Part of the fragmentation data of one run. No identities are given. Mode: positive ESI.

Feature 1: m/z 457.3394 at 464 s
165.124[65]; 168.933[58]; 203.031[68]; 217.058[73]; 236.027[61]; 238.956[88]
256.051[100]; 293.103[51]; 313.205[52]; 315.120[48]; 319.206[70]; 337.225[55]
356.140[55]; 371.167[78]; 392.188[51]; 420.233[44]; 433.207[48]; 454.454[62]

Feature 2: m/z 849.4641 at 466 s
184.074[15]; 357.200[14]; 389.281[19]; 431.130[15]; 472.197[14]; 472.915[14]
478.858[17]; 487.326[18]; 489.891[13]; 512.875[13]; 553.902[14]; 580.408[15]
676.481[16]; 746.830[14]; 786.987[19]; 808.606[20]; 847.586[13]; 849.475[100]

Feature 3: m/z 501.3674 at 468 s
107.966[20]; 150.134[15]; 158.965[14]; 185.148[16]; 226.956[14]; 259.923[14]
263.196[16]; 366.905[16]; 372.200[17]; 393.162[12]; 398.214[19]; 416.200[15]
417.195[13]; 421.176[14]; 433.340[10]; 441.272[17]; 445.824[14]; 501.374[100]

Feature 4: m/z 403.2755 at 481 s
107.081[13]; 120.086[12]; 123.077[14]; 133.065[13]; 135.005[12]; 136.118[11]
137.099[15]; 156.093[11]; 273.144[28]; 283.263[10]; 306.232[10]; 317.233[10]
363.300[12]; 364.295[12]; 383.211[11]; 385.270[100]; 385.316[12]; 386.275[26]

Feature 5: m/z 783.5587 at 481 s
385.270[10]; 386.281[5]; 401.262[3]; 403.282[100]; 404.284[34]; 405.287[6]
407.278[9]

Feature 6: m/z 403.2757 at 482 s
123.121[11]; 171.139[11]; 179.137[9]; 187.138[9]; 193.161[9]; 200.950[10]
237.142[9]; 263.167[9]; 273.145[22]; 274.138[12]; 308.233[10]; 347.257[11]
363.289[38]; 364.287[16]; 365.302[11]; 385.270[100]; 386.273[56]; 387.215[10]

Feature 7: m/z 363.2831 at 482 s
95.087[5]; 107.086[10]; 109.065[9]; 109.101[7]; 123.080[71]; 123.114[5]
124.083[9]; 133.101[5]; 135.081[8]; 137.096[9]; 145.098[5]; 147.115[9]
179.142[100]; 180.148[8]; 275.198[8]; 307.226[20]; 308.231[5]; 331.265[7]

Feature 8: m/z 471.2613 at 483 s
136.004[15]; 146.983[15]; 157.104[15]; 158.965[16]; 163.146[18]; 166.981[13]
195.094[15]; 200.944[13]; 205.047[13]; 253.099[14]; 385.138[14]; 385.269[100]
385.330[11]; 386.154[13]; 386.273[27]; 387.258[17]; 403.280[47]; 404.285[31]

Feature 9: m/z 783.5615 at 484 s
106.955[7]; 184.074[9]; 200.955[5]; 224.931[6]; 226.949[14]; 305.911[6]
332.963[8]; 340.845[6]; 362.926[7]; 385.265[6]; 403.282[100]; 404.181[12]
404.286[28]; 405.290[8]; 407.278[10]; 464.886[6]; 510.799[7]; 650.771[6]

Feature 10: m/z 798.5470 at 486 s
159.969[10]; 184.074[100]; 185.079[13]; 226.944[9]; 228.957[15]; 241.047[9]
286.908[14]; 333.283[8]; 346.138[10]; 403.273[9]; 437.172[12]; 441.899[11]
458.869[13]; 528.958[10]; 553.261[8]; 587.256[9]; 619.854[8]; 763.565[12]

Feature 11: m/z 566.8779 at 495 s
140.962[16]; 158.966[63]; 173.084[13]; 226.950[100]; 227.959[27]; 239.141[14]
295.278[10]; 299.196[13]; 310.306[11]; 325.115[12]; 405.323[13]; 419.255[12]
451.291[12]; 501.108[13]; 523.253[13]; 564.369[12]; 564.406[12]; 564.544[10]

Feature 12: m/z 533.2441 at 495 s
150.122[20]; 246.035[18]; 262.926[36]; 263.122[20]; 329.248[18]; 366.174[20]
475.364[20]; 487.244[24]; 489.243[18]; 492.247[20]; 504.214[19]; 515.240[100]
516.067[22]; 516.244[39]; 517.250[34]; 519.204[22]; 519.248[22]; 531.427[18]

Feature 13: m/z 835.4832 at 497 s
161.096[15]; 200.947[16]; 226.949[19]; 356.918[20]; 362.929[22]; 427.246[17]
429.297[100]; 430.296[64]; 430.923[19]; 431.307[26]; 478.319[20]; 479.194[20]
517.279[54]; 589.318[17]; 832.596[29]; 832.941[20]; 833.464[25]; 833.589[38]

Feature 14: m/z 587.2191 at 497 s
158.963[45]; 279.111[31]; 323.145[41]; 336.930[37]; 363.251[35]; 419.238[33]
482.201[37]; 482.883[37]; 484.212[58]; 500.197[34]; 500.258[44]; 511.213[36]
512.218[44]; 515.407[42]; 517.302[32]; 543.243[100]; 545.263[32]; 584.872[48]

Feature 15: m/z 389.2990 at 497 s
109.102[24]; 119.087[13]; 121.101[13]; 123.083[26]; 135.081[12]; 136.074[13]
149.093[13]; 161.132[12]; 177.131[18]; 179.143[100]; 180.147[30]; 187.144[15]
199.160[15]; 205.157[23]; 206.157[13]; 273.226[12]; 301.200[12]; 334.243[17]

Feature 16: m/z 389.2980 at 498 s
107.083[28]; 107.106[14]; 119.085[44]; 123.080[20]; 135.084[19]; 147.122[16]
149.099[25]; 149.134[14]; 159.117[16]; 165.128[14]; 171.113[16]; 177.124[27]
179.142[100]; 180.144[42]; 191.140[14]; 231.179[13]; 339.277[17]; 389.301[16]

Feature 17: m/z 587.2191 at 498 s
158.966[9]; 201.054[11]; 233.096[9]; 289.144[9]; 307.938[9]; 367.138[13]
429.298[9]; 457.174[9]; 492.980[15]; 496.198[10]; 500.217[9]; 511.215[16]
527.198[17]; 528.220[20]; 543.241[19]; 544.232[30]; 572.101[13]; 587.225[100]

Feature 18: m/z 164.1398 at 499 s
92.055[15]; 92.128[4]; 93.068[15]; 118.068[10]; 119.072[8]; 120.084[11]
121.089[27]; 134.094[47]; 135.104[100]; 136.111[17]; 146.083[11]; 148.108[12]
149.118[21]; 164.143[14]

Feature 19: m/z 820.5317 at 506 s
184.069[17]; 197.076[15]; 211.041[18]; 277.183[15]; 362.929[16]; 379.333[16]
434.908[15]; 447.907[19]; 608.860[16]; 759.294[14]; 761.247[20]; 761.473[100]
762.478[32]; 763.490[28]; 796.783[18]; 806.610[15]; 811.784[18]; 817.590[15]

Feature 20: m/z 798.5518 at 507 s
137.059[5]; 158.966[5]; 184.072[100]; 185.077[19]; 185.126[5]; 186.078[5]
197.081[5]; 215.178[5]; 294.324[6]; 369.919[5]; 418.921[5]; 430.945[4]
569.842[5]; 597.495[5]; 601.442[5]; 780.570[14]; 781.573[5]; 798.557[15]

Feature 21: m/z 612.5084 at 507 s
97.100[10]; 110.107[11]; 136.117[12]; 144.103[13]; 177.164[10]; 195.171[11]
196.173[13]; 199.095[11]; 200.947[11]; 202.983[11]; 253.092[11]; 253.143[10]
257.116[12]; 297.207[27]; 298.205[11]; 374.288[11]; 491.845[10]; 612.516[100]

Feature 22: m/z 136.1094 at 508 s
91.054[15]; 93.061[14]; 94.063[11]; 105.058[7]; 106.064[19]; 120.036[13]
120.080[100]; 121.089[81]; 122.091[28]; 130.066[8]; 134.094[46]

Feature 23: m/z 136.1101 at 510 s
94.061[18]; 95.081[12]; 96.122[13]; 105.054[22]; 106.065[22]; 108.093[5]
118.066[12]; 120.081[48]; 120.108[7]; 121.089[100]; 121.898[9]; 122.091[21]
123.021[5]; 134.098[26]; 136.112[35]

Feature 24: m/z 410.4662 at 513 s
148.959[8]; 163.118[7]; 174.130[7]; 186.227[5]; 193.131[8]; 195.100[5]
202.171[3]; 214.247[2]; 225.074[4]; 228.954[6]; 242.285[17]; 270.314[6]
281.183[6]; 350.324[5]; 393.348[6]; 407.991[5]; 408.494[3]; 410.472[100]

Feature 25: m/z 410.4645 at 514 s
106.070[65]; 123.118[59]; 160.990[51]; 175.995[71]; 184.072[100]; 186.219[67]
187.220[64]; 197.109[79]; 209.076[53]; 220.937[51]; 222.081[47]; 242.282[52]
284.127[77]; 320.210[44]; 353.187[64]; 365.218[60]; 371.168[53]; 386.874[63]

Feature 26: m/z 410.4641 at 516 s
135.075[5]; 159.192[3]; 176.989[4]; 180.953[7]; 184.072[10]; 205.121[5]
240.259[7]; 242.284[8]; 272.232[6]; 303.144[3]; 325.111[6]; 365.222[6]
366.425[9]; 407.248[4]; 407.818[4]; 408.856[5]; 410.469[100]

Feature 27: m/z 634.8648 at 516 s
103.040[17]; 121.065[20]; 147.138[17]; 158.968[23]; 199.137[16]; 216.933[32]
226.952[100]; 259.208[15]; 261.182[23]; 277.206[17]; 294.939[24]; 295.863[15]
313.321[17]; 357.164[16]; 369.208[19]; 452.810[18]; 475.352[16]; 562.446[17]

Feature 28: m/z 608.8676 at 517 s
124.083[14]; 158.963[11]; 200.950[27]; 201.954[20]; 226.951[27]; 263.920[13]
336.834[12]; 336.927[100]; 337.927[11]; 338.685[14]; 370.256[11]; 381.316[12]
386.252[10]; 404.161[10]; 404.907[12]; 559.170[16]; 606.357[13]; 606.406[10]

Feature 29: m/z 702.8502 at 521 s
192.921[9]; 200.947[9]; 221.977[4]; 226.948[100]; 239.089[10]; 294.936[14]
343.308[12]; 362.925[21]; 430.919[10]; 431.292[6]; 432.326[11]; 432.843[9]
434.907[9]; 474.895[7]; 545.113[8]; 551.516[6]; 564.462[9]; 632.328[10]

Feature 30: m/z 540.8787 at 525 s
132.987[18]; 135.005[20]; 200.954[100]; 226.951[12]; 268.939[11]; 268.961[11]
270.972[13]; 310.927[14]; 336.934[31]; 378.922[15]; 404.922[11]; 442.896[13]
448.901[13]; 472.963[12]; 473.283[14]; 473.331[18]; 538.476[13]; 539.164[15]

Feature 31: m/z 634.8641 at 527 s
144.103[9]; 158.963[25]; 174.959[10]; 193.162[9]; 226.121[9]; 226.952[100]
227.947[23]; 228.967[12]; 267.263[12]; 348.903[12]; 362.927[16]; 381.231[13]
406.213[11]; 416.351[10]; 478.315[12]; 557.417[10]; 561.074[14]; 598.908[10]

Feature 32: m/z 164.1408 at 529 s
94.075[24]; 106.908[11]; 116.062[14]; 120.062[13]; 120.081[24]; 122.094[12]
132.085[9]; 134.097[97]; 134.901[5]; 135.104[100]; 148.108[36]; 149.122[31]

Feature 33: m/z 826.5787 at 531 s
98.986[13]; 134.998[18]; 158.959[17]; 176.944[14]; 184.073[100]; 184.145[21]
185.078[15]; 226.948[24]; 283.166[13]; 336.933[19]; 417.932[17]; 420.906[16]
438.880[15]; 468.218[16]; 484.874[18]; 489.297[19]; 640.840[14]; 779.520[13]

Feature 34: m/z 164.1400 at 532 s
91.054[8]; 107.076[17]; 108.070[10]; 109.082[10]; 115.054[7]; 117.069[8]
120.083[10]; 121.086[14]; 121.111[8]; 130.066[8]; 133.090[9]; 134.096[100]
135.104[77]; 136.112[36]; 147.109[8]; 148.111[33]; 149.118[17]; 164.143[10]

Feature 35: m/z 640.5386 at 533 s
144.102[28]; 162.113[30]; 177.164[23]; 178.172[23]; 193.159[27]; 226.956[70]
227.121[25]; 267.272[27]; 295.192[39]; 297.207[100]; 298.207[44]; 309.206[25]
352.959[33]; 437.888[23]; 446.910[25]; 503.494[25]; 563.474[25]; 638.543[68]

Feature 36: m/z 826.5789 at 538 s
184.074[100]; 184.147[26]; 185.073[18]; 185.983[18]; 216.921[22]; 226.948[25]
243.935[16]; 420.997[15]; 556.854[19]; 584.332[19]; 622.339[17]; 624.163[15]
629.454[16]; 640.500[15]; 702.847[17]; 764.508[16]; 822.551[20]; 824.574[16]

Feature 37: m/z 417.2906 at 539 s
150.124[11]; 179.139[14]; 181.148[15]; 221.115[11]; 234.185[5]; 263.199[8]
271.877[16]; 351.196[7]; 363.286[15]; 363.395[10]; 373.245[16]; 385.271[100]
386.277[54]; 387.281[55]; 388.022[13]; 388.865[7]; 402.279[15]; 417.296[46]

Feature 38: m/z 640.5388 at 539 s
90.976[27]; 95.085[28]; 107.081[42]; 107.966[36]; 144.099[29]; 151.143[36]
195.179[68]; 226.959[34]; 249.194[28]; 297.209[72]; 297.258[29]; 298.210[100]
351.256[31]; 356.279[32]; 356.321[30]; 362.932[28]; 368.898[34]; 517.302[30]

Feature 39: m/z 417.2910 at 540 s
148.949[7]; 150.125[21]; 162.065[8]; 179.142[9]; 180.145[9]; 189.019[12]
219.122[6]; 230.191[9]; 345.277[7]; 349.193[7]; 363.290[30]; 364.288[6]
383.215[7]; 385.271[100]; 386.280[19]; 387.282[18]; 388.293[9]; 417.295[52]

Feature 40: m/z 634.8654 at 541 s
90.979[14]; 158.965[51]; 224.916[12]; 226.951[100]; 227.947[11]; 228.967[12]
253.131[12]; 294.936[17]; 313.149[12]; 315.149[13]; 329.233[11]; 362.929[21]
371.180[10]; 433.200[11]; 499.288[11]; 502.910[11]; 631.393[9]; 633.152[20]

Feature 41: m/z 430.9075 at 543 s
85.886[8]; 90.977[12]; 138.985[12]; 158.966[100]; 159.969[9]; 160.969[12]
168.027[14]; 182.891[10]; 226.953[17]; 228.951[10]; 273.044[5]; 307.149[4]
311.317[6]; 312.294[7]; 371.145[8]; 376.328[12]; 389.176[9]; 429.318[8]

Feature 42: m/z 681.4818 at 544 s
120.964[19]; 164.007[59]; 181.122[16]; 200.953[17]; 216.923[22]; 310.927[17]
333.221[17]; 336.926[20]; 343.102[21]; 396.913[21]; 500.480[21]; 501.482[40]
540.469[100]; 541.472[53]; 558.487[26]; 638.453[78]; 639.451[37]; 643.962[19]

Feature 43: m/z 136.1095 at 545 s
93.053[6]; 93.069[6]; 99.865[6]; 105.036[10]; 105.056[6]; 106.065[6]
107.075[8]; 118.060[2]; 118.965[7]; 119.072[4]; 120.082[29]; 121.088[100]
122.090[6]; 122.991[2]; 123.094[3]; 132.083[6]; 134.097[22]; 136.110[32]

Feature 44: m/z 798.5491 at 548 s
117.073[16]; 129.051[16]; 159.119[16]; 184.072[100]; 185.074[17]; 200.955[17]
226.953[16]; 331.240[19]; 343.227[18]; 403.349[16]; 464.341[16]; 472.903[25]
493.270[18]; 624.429[17]; 760.439[17]; 764.549[22]; 765.555[17]; 796.512[18]

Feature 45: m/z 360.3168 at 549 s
102.953[46]; 104.973[44]; 158.963[100]; 179.148[36]; 184.220[44]; 223.093[35]
226.951[28]; 230.067[37]; 240.262[33]; 265.730[33]; 314.361[35]; 358.376[39]

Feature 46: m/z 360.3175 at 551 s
96.089[53]; 109.065[49]; 113.056[61]; 158.965[100]; 193.120[34]; 226.950[46]
320.231[57]

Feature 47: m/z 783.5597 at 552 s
135.005[3]; 184.073[31]; 185.080[3]; 226.952[4]; 310.920[3]; 362.921[3]
378.916[3]; 393.296[100]; 394.300[19]; 395.300[6]; 413.263[35]; 414.267[9]
443.311[4]; 444.315[3]; 566.910[4]; 713.077[3]; 764.553[5]; 765.560[3]

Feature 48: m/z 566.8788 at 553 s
90.976[11]; 123.114[12]; 158.962[53]; 192.079[8]; 226.951[100]; 237.065[11]
239.960[10]; 254.862[12]; 282.292[12]; 293.911[8]; 347.851[9]; 358.043[8]
393.308[8]; 475.372[9]; 496.301[9]; 533.278[7]; 564.368[7]; 564.633[9]

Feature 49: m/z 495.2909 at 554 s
90.978[75]; 158.962[29]; 159.880[25]; 226.950[100]; 265.036[38]; 277.163[48]
286.969[38]; 288.914[18]; 307.155[46]; 307.194[30]; 388.822[32]; 437.206[40]
438.163[24]; 485.768[48]; 493.302[30]

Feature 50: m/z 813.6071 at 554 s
158.963[8]; 184.076[9]; 200.952[13]; 226.951[11]; 268.942[7]; 270.984[7]
284.923[6]; 336.921[20]; 337.946[8]; 371.126[7]; 404.909[19]; 430.922[11]
443.311[100]; 444.315[25]; 445.314[8]; 446.905[6]; 480.837[7]; 609.906[6]

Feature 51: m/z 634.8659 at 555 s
90.992[13]; 121.095[11]; 158.963[15]; 161.131[9]; 192.921[9]; 200.947[8]
224.895[9]; 226.952[100]; 228.957[11]; 244.887[9]; 249.160[8]; 331.222[8]
353.090[8]; 362.928[9]; 438.876[8]; 454.336[8]; 462.243[8]; 486.914[9]

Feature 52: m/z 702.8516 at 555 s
123.043[11]; 158.961[10]; 184.077[8]; 214.116[12]; 225.971[8]; 226.954[100]
227.955[13]; 329.157[10]; 337.946[12]; 345.265[9]; 362.925[33]; 362.993[8]
364.888[9]; 373.203[8]; 531.231[8]; 532.874[10]; 544.454[8]; 582.775[7]

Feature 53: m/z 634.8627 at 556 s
133.102[9]; 158.964[13]; 185.134[10]; 191.142[8]; 199.135[10]; 226.952[100]
239.175[8]; 243.140[10]; 253.150[8]; 268.208[8]; 269.232[8]; 306.894[9]
333.232[8]; 362.922[9]; 394.881[8]; 415.296[9]; 419.333[9]; 498.892[9]

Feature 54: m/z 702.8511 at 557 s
158.966[20]; 186.214[8]; 225.938[9]; 226.951[100]; 227.953[9]; 228.964[10]
244.953[11]; 258.904[9]; 294.933[17]; 359.871[9]; 362.930[20]; 385.259[12]
393.292[10]; 430.862[9]; 430.905[9]; 434.003[11]; 451.321[13]; 686.050[9]

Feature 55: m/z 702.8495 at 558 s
120.088[12]; 135.003[10]; 158.960[12]; 226.952[100]; 265.971[12]; 294.935[17]
336.156[14]; 336.930[11]; 362.929[17]; 404.908[11]; 430.914[17]; 432.264[14]
433.361[13]; 447.322[11]; 498.900[15]; 517.315[11]; 559.486[12]; 635.837[14]

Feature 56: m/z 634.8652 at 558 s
132.983[7]; 145.098[7]; 158.963[34]; 173.134[9]; 197.121[9]; 200.947[13]
226.951[100]; 246.194[7]; 268.936[6]; 286.232[7]; 289.148[7]; 294.938[10]
319.990[9]; 333.239[9]; 360.265[8]; 362.861[8]; 362.932[7]; 572.382[7]

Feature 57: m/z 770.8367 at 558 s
158.965[14]; 184.072[38]; 226.950[100]; 265.956[14]; 270.976[15]; 294.944[27]
336.926[16]; 362.928[62]; 391.244[14]; 393.285[23]; 430.915[17]; 464.351[13]
498.972[14]; 503.240[15]; 516.935[14]; 566.920[15]; 633.836[16]; 729.615[13]

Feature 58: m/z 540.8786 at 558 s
132.967[16]; 133.978[13]; 135.005[34]; 158.964[15]; 172.099[14]; 173.076[14]
200.951[100]; 203.066[17]; 226.950[16]; 242.942[17]; 265.961[13]; 268.299[15]
284.295[14]; 291.226[14]; 336.927[16]; 481.301[17]; 539.247[13]; 539.308[16]

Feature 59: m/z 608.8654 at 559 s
200.951[100]; 201.956[15]; 202.962[14]; 226.953[22]; 227.962[14]; 265.977[13]
268.942[14]; 294.940[11]; 295.049[12]; 336.331[12]; 336.922[24]; 378.919[12]
379.112[11]; 404.186[14]; 408.297[17]; 551.330[14]; 576.895[11]; 588.400[15]

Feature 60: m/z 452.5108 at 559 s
200.956[23]; 207.130[9]; 229.268[7]; 282.172[10]; 293.155[11]; 326.035[11]
328.061[11]; 353.168[4]; 371.164[11]; 371.824[6]; 379.163[8]; 385.283[11]
436.287[7]; 449.319[7]; 450.488[4]; 452.517[100]

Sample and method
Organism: Acropora yongei
Mass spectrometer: maXis
Study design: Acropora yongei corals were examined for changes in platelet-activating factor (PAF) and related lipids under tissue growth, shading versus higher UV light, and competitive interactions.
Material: coral tissue extract
Extract: 70% methanol
Method: C18 UPLC, positive ESI, maXis Q-TOF
Title: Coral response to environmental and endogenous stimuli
